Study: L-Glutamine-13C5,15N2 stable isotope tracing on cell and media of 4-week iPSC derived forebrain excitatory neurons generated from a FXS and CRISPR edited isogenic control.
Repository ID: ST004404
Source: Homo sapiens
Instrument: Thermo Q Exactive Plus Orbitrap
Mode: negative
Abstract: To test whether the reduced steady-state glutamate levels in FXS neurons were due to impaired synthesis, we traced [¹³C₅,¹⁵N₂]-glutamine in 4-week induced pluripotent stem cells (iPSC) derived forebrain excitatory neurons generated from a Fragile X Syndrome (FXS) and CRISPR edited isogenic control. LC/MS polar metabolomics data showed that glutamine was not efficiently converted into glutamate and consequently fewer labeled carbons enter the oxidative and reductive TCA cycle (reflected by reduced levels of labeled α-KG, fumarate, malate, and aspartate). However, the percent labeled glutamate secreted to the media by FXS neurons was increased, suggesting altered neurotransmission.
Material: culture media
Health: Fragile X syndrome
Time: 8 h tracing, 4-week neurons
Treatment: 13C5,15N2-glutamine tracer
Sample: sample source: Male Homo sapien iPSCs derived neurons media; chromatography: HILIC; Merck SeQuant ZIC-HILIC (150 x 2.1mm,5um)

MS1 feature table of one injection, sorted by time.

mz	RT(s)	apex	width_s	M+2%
176.082	851	3.6e5	22	-
164.082	851	3.5e5	25	-
213.078	851	3.5e5	22	-
153.030	851	3.5e5	6	-
180.077	851	3.5e5	7	-
215.093	851	3.4e5	9	-
230.105	851	3.4e5	7	-
244.084	851	3.3e5	6	-
144.019	851	3.3e5	10	-
242.105	851	3.3e5	6	-
218.068	851	3.3e5	39	-
220.084	851	3.2e5	4	-
253.084	851	3.2e5	6	-
237.089	851	3.2e5	6	-
115.029	851	3.1e5	33	-
182.046	851	3.1e5	38	-
219.088	851	3.0e5	23	-
206.068	851	3.0e5	19	-
207.088	851	3.0e5	7	-
117.045	851	2.9e5	39	-
212.057	851	2.9e5	22	-
192.077	851	2.9e5	22	-
170.046	851	2.8e5	19	-
123.030	851	2.8e5	39	-
230.068	851	2.8e5	9	-
239.105	851	2.6e5	7	5
174.041	851	2.6e5	7	-
194.056	851	2.6e5	7	-
201.089	851	2.5e5	6	-
258.100	851	2.5e5	6	-
267.100	851	2.5e5	6	-
271.095	851	2.5e5	6	-
182.056	851	2.5e5	22	-
178.073	851	2.4e5	23	-
146.046	851	2.4e5	25	-
218.104	851	2.3e5	23	-
231.089	851	2.3e5	6	-
256.084	851	2.2e5	6	-
227.105	851	2.2e5	6	-
186.067	851	2.2e5	26	-
188.046	851	2.2e5	6	-
188.093	851	2.2e5	22	-
174.030	851	2.1e5	9	-
215.057	851	2.1e5	23	-
223.074	851	2.1e5	6	-
211.062	851	2.1e5	4	-
234.099	851	2.1e5	6	-
187.073	851	2.1e5	19	-
119.035	851	2.0e5	19	-
153.066	851	2.0e5	20	-
242.068	851	2.0e5	6	-
217.084	851	2.0e5	38	-
209.067	851	2.0e5	6	-
197.083	851	1.9e5	32	-
186.041	851	1.9e5	7	-
181.072	851	1.9e5	39	-
164.057	851	1.9e5	22	-
149.082	851	1.9e5	22	-
192.088	851	1.9e5	6	-
245.079	851	1.9e5	4	-
273.111	851	1.8e5	6	-
181.051	851	1.8e5	10	-
137.071	851	1.8e5	39	-
257.079	851	1.8e5	6	-
168.077	851	1.7e5	7	-
108.032	851	1.7e5	22	-
123.066	851	1.7e5	6	-
239.069	851	1.7e5	6	-
73.016	851	1.7e5	22	-
92.013	851	1.6e5	39	-
139.061	851	1.6e5	7	-
294.111	851	1.6e5	5	-
285.111	851	1.6e5	6	-
216.052	851	1.6e5	39	-
270.111	851	1.6e5	4	-
195.067	851	1.6e5	7	-
206.057	851	1.6e5	7	-
129.029	851	1.6e5	19	-
282.111	851	1.5e5	6	-
201.041	851	1.5e5	25	-
269.080	851	1.5e5	4	-
233.068	851	1.5e5	5	-
96.044	851	1.5e5	26	-
281.116	851	1.4e5	6	-
152.082	851	1.4e5	7	-
256.095	851	1.4e5	6	-
268.096	851	1.4e5	6	-
208.072	851	1.4e5	23	-
195.088	851	1.4e5	6	-
254.068	851	1.3e5	4	-
238.085	851	1.3e5	5	-
226.085	851	1.3e5	6	-
296.127	851	1.3e5	9	-
235.083	851	1.3e5	7	-
252.089	851	1.2e5	5	-
236.079	851	1.2e5	4	-
236.094	851	1.2e5	4	-
262.095	851	1.1e5	4	-
179.093	851	1.1e5	20	-
225.078	851	1.1e5	6	-
272.116	851	1.1e5	6	-
223.083	851	1.1e5	6	-
203.068	851	1.1e5	12	-
289.106	851	1.1e5	4	-
301.106	851	1.1e5	4	-
235.074	851	1.0e5	7	-
241.073	851	1.0e5	4	-
287.126	851	1.0e5	7	-
312.122	851	1.0e5	6	-
254.080	851	1.0e5	6	-
286.106	851	9.7e4	4	-
247.084	851	9.6e4	9	-
233.104	851	9.6e4	7	-
244.120	851	1.3e5	6	-
226.073	853	4.5e5	6	-
232.084	853	4.2e5	6	-
229.084	853	4.2e5	6	-
243.100	853	4.1e5	6	-
143.035	853	3.9e5	39	-
240.089	853	3.8e5	7	-
255.100	853	3.8e5	6	-
246.100	853	2.8e5	6	-
269.116	853	2.6e5	6	-
227.068	853	2.4e5	6	-
215.068	853	2.4e5	38	-
167.057	853	2.3e5	22	-
251.105	853	2.2e5	6	-
259.095	853	2.2e5	6	-
257.116	853	2.1e5	6	-
224.094	853	2.1e5	6	-
221.068	853	2.0e5	6	-
229.073	853	2.0e5	6	-
222.078	853	2.0e5	6	-
252.100	853	2.0e5	6	-
204.077	853	2.0e5	7	-
231.100	853	1.8e5	6	-
192.041	853	1.8e5	23	-
264.101	853	1.7e5	7	-
265.085	853	1.7e5	6	-
266.116	853	1.6e5	6	-
240.100	853	1.5e5	6	-
278.116	853	1.4e5	6	-
226.110	853	1.4e5	6	-
199.098	853	1.4e5	17	-
224.058	853	1.3e5	6	-
250.085	853	1.2e5	6	-
247.095	853	1.2e5	6	-
192.052	853	1.2e5	6	-
227.094	853	1.2e5	9	-
256.121	853	1.1e5	7	-
245.116	853	1.1e5	4	-
270.100	853	1.1e5	9	-
291.111	853	1.0e5	4	-
139.014	857	1.8e5	22	-
143.045	857	1.2e5	12	-
132.031	857	1.0e5	13	-
163.025	857	1.0e5	13	-
162.030	858	3.9e5	39	-
165.041	858	2.9e5	39	-
180.041	858	1.9e5	14	-
176.065	858	1.5e5	13	-
197.058	858	1.5e5	13	-
112.003	858	1.3e5	14	-
214.109	858	1.1e5	9	-
129.045	858	9.8e4	13	-
197.046	858	9.8e4	7	-
297.111	858	9.6e4	6	-
219.052	860	1.0e5	7	-
117.020	861	5.5e5	13	-
170.996	861	1.5e5	94	-
156.041	861	1.5e5	14	-
99.055	861	1.0e5	26	-
176.941	861	1.0e5	10	-
203.076	861	9.6e4	9	-
76.987	863	2.6e5	20	-
221.068	863	1.6e5	12	-
162.041	863	1.2e5	10	-
147.019	863	1.1e5	14	-
83.032	863	1.0e5	10	-
111.008	864	1.0e5	55	-
165.030	864	9.7e4	13	-
220.084	866	2.3e5	13	-
259.095	866	1.8e5	12	-
141.020	866	1.8e5	13	-
271.095	866	1.5e5	13	-
285.111	866	1.4e5	12	-
270.111	866	1.2e5	12	-
233.068	866	1.0e5	14	-
133.013	870	1.2e5	81	-
117.020	873	5.3e5	9	-
156.041	873	1.3e5	13	-
131.060	873	1.1e5	6	-
199.098	873	1.0e5	17	-
129.030	873	9.7e4	7	-
214.109	873	9.6e4	7	-
176.941	874	1.2e5	42	-
103.039	874	1.2e5	55	-
117.019	877	4.8e5	6	-
93.027	877	1.1e5	6	-
195.067	877	1.0e5	6	-
106.036	877	9.9e4	7	-
174.946	886	9.9e4	68	-
238.085	887	1.1e5	10	-
296.127	887	9.9e4	9	-
117.020	889	6.2e5	7	-
121.003	889	1.5e5	9	-
109.003	889	1.5e5	7	-
192.041	889	1.4e5	9	-
141.020	889	1.4e5	7	-
216.052	889	1.4e5	10	-
209.068	889	1.4e5	9	-
106.048	889	1.4e5	10	-
204.052	889	1.3e5	9	-
122.043	889	1.1e5	52	-
171.030	889	1.1e5	10	-
208.072	889	1.1e5	10	-
175.025	889	1.0e5	10	-
131.060	889	9.6e4	7	-
155.035	890	3.9e5	10	-
255.100	890	3.3e5	10	-
232.084	890	3.3e5	9	2
226.073	890	2.8e5	10	-
240.089	890	2.7e5	9	-
244.084	890	2.5e5	10	-
246.100	890	2.3e5	6	-
108.044	890	2.3e5	67	-
267.100	890	2.1e5	9	-
253.084	890	2.0e5	9	-
186.041	890	2.0e5	9	-
231.089	890	1.9e5	7	-
220.084	890	1.9e5	10	-
224.094	890	1.8e5	10	-
259.095	890	1.8e5	9	-
251.105	890	1.7e5	7	-
271.095	890	1.7e5	9	-
119.035	890	1.7e5	22	-
258.100	890	1.6e5	10	-
221.068	890	1.6e5	9	-
202.062	890	1.5e5	7	-
204.077	890	1.4e5	10	-
272.116	890	1.4e5	4	-
254.105	890	1.4e5	7	-
257.079	890	1.4e5	9	-
264.101	890	1.4e5	6	-
270.111	890	1.3e5	6	-
280.096	890	1.3e5	7	-
245.079	890	1.3e5	6	-
294.112	890	1.3e5	7	-
206.057	890	1.3e5	7	-
242.068	890	1.3e5	10	-
188.065	890	1.3e5	10	-
190.081	890	1.3e5	9	-
192.088	890	1.2e5	9	-
283.095	890	1.2e5	7	-
233.104	890	1.2e5	7	-
172.070	890	1.2e5	9	-
112.003	890	1.2e5	7	-
298.106	890	1.1e5	4	-
134.054	890	1.1e5	6	-
163.069	890	1.1e5	6	-
289.106	890	1.1e5	4	-
187.081	890	1.1e5	7	-
233.068	890	1.1e5	9	-
270.100	890	1.1e5	9	-
219.052	890	1.1e5	6	-
262.095	890	1.1e5	6	-
312.122	890	1.0e5	6	-
245.105	890	1.0e5	4	-
266.116	890	1.0e5	7	-
279.100	890	1.0e5	6	-
243.089	890	9.9e4	6	-
106.044	890	9.9e4	10	-
260.079	890	9.8e4	9	-
224.058	890	9.8e4	9	-
256.095	890	9.8e4	9	-
249.090	890	9.8e4	10	-
225.078	890	9.6e4	4	-
195.052	890	9.6e4	6	-
217.109	890	9.6e4	6	-
134.046	892	2.3e5	45	-
281.116	893	1.1e5	10	-
117.020	897	2.8e5	6	-
209.068	902	1.1e5	20	-
262.095	902	1.1e5	4	-
134.054	902	1.0e5	65	-
123.066	902	1.0e5	30	-
129.045	902	9.8e4	9	-
131.060	902	9.7e4	15	-
112.003	902	9.7e4	12	-
117.020	903	4.2e5	7	-
164.071	903	1.3e5	133	-
197.058	903	9.7e4	19	-
140.965	905	9.7e4	74	-
121.003	910	1.2e5	20	-
216.052	910	1.2e5	28	-
117.019	915	3.7e5	6	-
220.084	915	1.7e5	4	-
154.086	918	1.4e5	98	-
176.941	918	1.1e5	23	-
134.046	919	2.1e5	20	-
328.925	921	1.1e5	91	-
160.070	922	1.1e5	30	-
117.020	924	3.8e5	10	-
119.035	924	1.4e5	38	-
156.942	926	9.9e4	64	-
138.019	928	1.2e5	103	-
73.016	928	1.0e5	45	-
134.046	931	2.1e5	7	-
145.040	934	1.3e5	65	-
117.020	941	3.9e5	6	-
128.932	944	1.6e5	135	-
106.048	945	1.4e5	29	-
224.916	945	1.3e5	42	-
172.070	945	1.2e5	62	-
213.186	947	1.3e5	133	-
80.010	947	9.6e4	17	-
246.930	948	1.2e5	54	-
122.043	948	1.2e5	23	-
141.020	948	1.2e5	10	-
156.041	948	1.2e5	67	-
187.081	948	1.1e5	17	-
202.062	948	9.8e4	20	-
108.032	950	1.3e5	43	-
152.082	950	1.0e5	87	-
215.009	950	9.6e4	29	-
115.075	951	7.8e5	418	-
180.957	951	1.9e5	122	-
201.041	951	1.3e5	20	-
192.041	951	1.3e5	22	-
146.024	951	1.3e5	96	-
185.118	951	1.2e5	261	-
188.939	951	1.2e5	12	-
117.055	951	1.2e5	61	-
165.030	951	1.1e5	12	-
122.054	951	1.1e5	12	-
170.072	951	1.0e5	35	-
206.068	953	1.8e5	20	-
204.052	953	1.6e5	20	-
119.043	953	1.5e5	22	-
131.043	953	1.5e5	19	-
206.057	953	1.3e5	7	-
204.077	953	1.3e5	22	-
151.070	953	1.2e5	19	-
195.088	953	1.0e5	16	-
96.019	953	9.6e4	23	-
117.020	954	7.8e5	12	-
113.034	954	7.1e5	22	-
114.018	954	6.5e5	20	-
147.030	954	6.5e5	20	-
158.035	954	5.6e5	20	-
228.089	954	5.3e5	16	-
203.057	954	4.9e5	20	-
225.089	954	4.8e5	3	-
151.062	954	4.7e5	19	-
241.084	954	4.6e5	3	21
143.036	954	4.5e5	17	-
172.051	954	4.5e5	20	-
226.073	954	4.4e5	3	-
185.046	954	4.3e5	20	-
232.084	954	4.1e5	3	4
76.003	954	4.1e5	20	-
189.041	954	4.0e5	19	-
230.105	954	3.8e5	3	-
243.100	954	3.7e5	3	-
244.084	954	3.3e5	3	-
97.003	954	3.3e5	20	-
182.056	954	3.3e5	20	-
218.068	954	3.3e5	22	-
230.068	954	3.3e5	3	-
115.014	954	3.2e5	19	-
255.100	954	3.0e5	13	8
155.045	954	3.0e5	19	-
240.089	954	2.9e5	9	-
76.987	954	2.9e5	20	-
229.084	954	2.9e5	13	-
109.003	954	2.8e5	14	-
246.100	954	2.8e5	3	-
182.047	954	2.7e5	20	-
242.105	954	2.7e5	3	-
218.104	954	2.7e5	17	-
220.084	954	2.5e5	9	-
127.014	954	2.5e5	20	-
146.046	954	2.5e5	20	-
144.019	954	2.4e5	20	-
237.089	954	2.4e5	13	7
267.100	954	2.4e5	3	-
119.035	954	2.4e5	20	-
167.045	954	2.3e5	20	-
227.069	954	2.3e5	6	-
73.016	954	2.3e5	10	-
259.095	954	2.3e5	3	-
221.068	954	2.3e5	6	-
215.068	954	2.3e5	19	-
234.100	954	2.3e5	3	-
197.083	954	2.2e5	20	-
112.003	954	2.2e5	14	-
253.085	954	2.1e5	13	-
174.030	954	2.1e5	19	-
197.058	954	2.1e5	20	-
256.084	954	2.0e5	4	-
